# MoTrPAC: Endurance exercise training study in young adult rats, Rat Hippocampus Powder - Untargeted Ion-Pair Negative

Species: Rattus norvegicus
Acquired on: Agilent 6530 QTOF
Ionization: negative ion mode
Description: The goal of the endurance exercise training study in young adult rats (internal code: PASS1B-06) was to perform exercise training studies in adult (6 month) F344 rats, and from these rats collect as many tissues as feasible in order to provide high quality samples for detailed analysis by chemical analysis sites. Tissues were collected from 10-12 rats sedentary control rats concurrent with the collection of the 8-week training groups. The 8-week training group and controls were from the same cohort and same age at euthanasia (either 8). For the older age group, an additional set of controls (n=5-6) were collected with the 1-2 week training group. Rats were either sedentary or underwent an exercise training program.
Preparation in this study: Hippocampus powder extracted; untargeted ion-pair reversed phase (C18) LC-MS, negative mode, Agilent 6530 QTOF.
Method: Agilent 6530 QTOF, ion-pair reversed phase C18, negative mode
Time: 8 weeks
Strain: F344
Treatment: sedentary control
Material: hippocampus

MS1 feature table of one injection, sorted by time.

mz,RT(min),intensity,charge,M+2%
464.040,2.30,1.2e3,-,-
540.099,2.30,1.0e3,-,-
552.059,2.31,1.7e3,-,-
617.112,2.31,1.3e3,-,-
621.131,2.31,1.2e3,-,-
424.136,2.33,2.7e3,1,-
694.204,2.33,1.5e3,-,-
982.995,2.33,1.5e3,-,-
648.184,2.33,1.3e3,-,-
665.158,2.33,1.2e3,-,-
630.040,2.33,9.9e2,-,-
359.150,2.35,3.9e3,-,-
365.169,2.35,3.1e3,-,-
523.156,2.35,2.8e3,-,-
600.249,2.35,2.2e3,-,-
459.125,2.35,2.0e3,-,-
541.129,2.35,1.9e3,-,-
99.926,2.35,1.8e3,-,-
117.929,2.35,1.7e3,-,-
599.142,2.35,1.4e3,-,-
446.065,2.35,1.4e3,-,-
288.076,2.35,1.3e3,-,-
514.073,2.35,1.2e3,-,-
465.148,2.35,1.2e3,-,-
802.268,2.35,1.2e3,-,-
100.934,2.35,1.2e3,-,-
583.156,2.35,1.2e3,-,-
517.140,2.35,1.2e3,-,-
539.128,2.35,1.1e3,-,-
872.237,2.35,1.0e3,-,-
569.093,2.35,9.8e2,-,-
701.183,2.35,9.7e2,-,-
547.144,2.35,9.6e2,-,-
589.318,2.36,3.5e3,-,-
130.087,2.36,3.5e3,-,-
643.173,2.36,3.1e3,1,65
594.229,2.36,2.9e3,-,-
447.173,2.36,2.8e3,-,-
289.184,2.36,2.6e3,-,-
555.235,2.36,2.2e3,-,-
665.303,2.36,2.0e3,-,-
623.132,2.36,2.0e3,-,-
626.207,2.36,1.9e3,-,-
718.257,2.36,1.9e3,1,105
683.274,2.36,1.6e3,-,-
536.218,2.36,1.6e3,-,-
124.008,2.36,1.5e3,-,-
595.339,2.36,1.5e3,-,-
607.290,2.36,1.5e3,-,-
705.133,2.36,1.2e3,-,-
687.161,2.36,1.0e3,-,-
731.193,2.36,9.9e2,-,-
736.376,2.36,9.5e2,-,-
702.293,2.38,3.3e3,1,-
402.158,2.38,3.3e3,-,-
714.246,2.38,3.2e3,1,72
530.199,2.38,2.9e3,-,-
442.262,2.38,2.4e3,-,-
567.190,2.38,2.3e3,-,-
524.265,2.38,2.3e3,-,-
612.202,2.38,2.1e3,-,-
671.322,2.38,1.9e3,-,-
601.272,2.38,1.7e3,-,-
377.122,2.38,1.7e3,-,-
747.305,2.38,1.6e3,-,-
855.371,2.38,1.6e3,-,-
867.322,2.38,1.6e3,-,-
412.111,2.38,1.4e3,-,-
588.114,2.38,1.2e3,-,-
727.168,2.38,1.2e3,-,-
836.349,2.38,1.2e3,-,-
436.096,2.38,1.1e3,-,-
770.188,2.38,1.1e3,-,-
670.215,2.38,1.1e3,-,-
658.110,2.38,1.0e3,-,-
534.218,2.38,9.8e2,-,-
620.124,2.38,9.5e2,-,-
558.162,2.40,3.8e3,1,-
441.153,2.40,3.6e3,-,-
430.077,2.40,3.6e3,1,46
518.245,2.40,3.4e3,-,-
696.274,2.40,3.4e3,1,-
472.125,2.40,3.3e3,-,-
583.300,2.40,3.0e3,1,-
487.089,2.40,2.6e3,-,-
564.182,2.40,2.1e3,-,-
605.159,2.40,2.1e3,-,-
778.279,2.40,1.7e3,-,-
701.090,2.40,1.7e3,-,-
796.249,2.40,1.7e3,-,-
815.266,2.40,1.6e3,-,-
707.204,2.40,1.5e3,-,-
681.139,2.40,1.4e3,-,-
676.233,2.40,1.3e3,-,-
637.237,2.40,1.3e3,-,-
570.141,2.40,1.3e3,-,-
538.122,2.40,1.3e3,-,-
699.108,2.40,1.3e3,-,-
784.295,2.40,1.3e3,-,-
729.189,2.40,1.2e3,-,-
614.199,2.40,1.2e3,-,-
676.137,2.40,9.9e2,-,-
641.168,2.40,9.9e2,-,-
829.308,2.40,9.8e2,-,-
631.219,2.41,3.6e3,1,-
662.189,2.41,2.9e3,-,-
543.198,2.41,2.2e3,-,-
649.192,2.41,2.0e3,-,-
647.181,2.41,2.0e3,-,-
565.185,2.41,1.8e3,1,-
708.312,2.41,1.6e3,-,-
683.123,2.41,1.5e3,-,-
827.217,2.41,1.4e3,-,-
646.177,2.41,1.4e3,-,-
640.166,2.41,1.3e3,-,-
653.198,2.41,1.2e3,-,-
571.196,2.41,1.2e3,-,-
776.209,2.41,1.1e3,-,-
703.087,2.41,1.1e3,-,-
682.255,2.41,1.1e3,-,-
625.130,2.41,1.0e3,-,-
625.201,2.43,3.8e3,-,-
554.127,2.43,3.4e3,1,-
325.065,2.43,2.4e3,-,-
110.025,2.43,2.2e3,-,-
572.100,2.43,2.1e3,-,-
490.098,2.43,2.0e3,-,-
656.172,2.43,1.9e3,-,-
111.021,2.43,1.8e3,-,-
536.059,2.43,1.8e3,-,-
470.055,2.43,1.7e3,-,-
546.041,2.43,1.7e3,-,-
529.176,2.43,1.5e3,-,-
674.143,2.43,1.3e3,-,-
535.109,2.43,1.3e3,-,-
523.052,2.43,1.3e3,-,-
744.191,2.43,1.3e3,-,-
428.076,2.43,1.3e3,-,-
701.102,2.43,1.2e3,-,-
500.124,2.43,1.2e3,-,-
781.115,2.43,1.1e3,-,-
417.067,2.43,1.1e3,-,-
734.223,2.43,1.0e3,-,-
509.113,2.45,3.9e3,-,-
543.050,2.45,2.7e3,-,-
401.052,2.45,2.5e3,-,-
540.044,2.45,2.4e3,1,-
212.091,2.45,1.9e3,-,-
545.047,2.45,1.6e3,-,-
560.148,2.45,1.5e3,-,-
416.017,2.45,1.4e3,-,-
585.104,2.45,1.4e3,-,-
696.125,2.45,1.4e3,1,-
200.057,2.45,1.3e3,-,-
725.172,2.45,1.2e3,-,-
342.987,2.45,1.1e3,-,-
215.065,2.45,9.7e2,-,-
134.047,2.46,2.8e3,-,-
512.080,2.46,2.7e3,-,-
534.074,2.46,2.3e3,-,-
588.066,2.46,2.0e3,-,-
494.108,2.46,2.0e3,-,-
523.007,2.46,1.7e3,-,-
370.080,2.46,1.7e3,-,-
591.114,2.46,1.5e3,-,-
443.002,2.46,1.5e3,-,-
388.050,2.46,1.0e3,-,-
594.083,2.46,9.9e2,-,-
576.109,2.48,3.6e3,-,-
423.034,2.48,3.5e3,-,-
360.999,2.48,2.8e3,-,-
132.925,2.48,1.7e3,-,-
407.067,2.48,1.6e3,-,-
1051.948,2.48,1.5e3,-,-
607.080,2.48,1.4e3,-,-
565.031,2.48,1.2e3,-,-
628.041,2.50,1.5e3,-,-
429.051,2.50,1.1e3,-,-
130.945,2.51,3.6e3,-,-
441.007,2.51,2.3e3,-,-
610.058,2.51,1.5e3,-,-
585.095,2.51,1.2e3,-,-
634.056,2.51,1.1e3,-,-
382.981,2.51,9.9e2,-,-
217.003,2.53,2.7e3,-,-
505.036,2.53,2.5e3,-,-
483.054,2.53,1.6e3,-,-
616.078,2.53,1.3e3,-,-
528.068,2.53,1.2e3,-,-
957.972,2.53,1.0e3,-,-
792.041,2.53,9.8e2,-,-
548.037,2.53,9.8e2,-,-
558.968,2.55,1.4e3,-,-
234.975,2.55,1.2e3,-,-
347.047,2.55,1.2e3,-,-
710.038,2.55,1.2e3,-,-
587.038,2.55,1.1e3,-,-
572.944,2.55,1.0e3,-,-
616.086,2.56,1.5e3,-,-
636.967,2.56,1.4e3,-,-
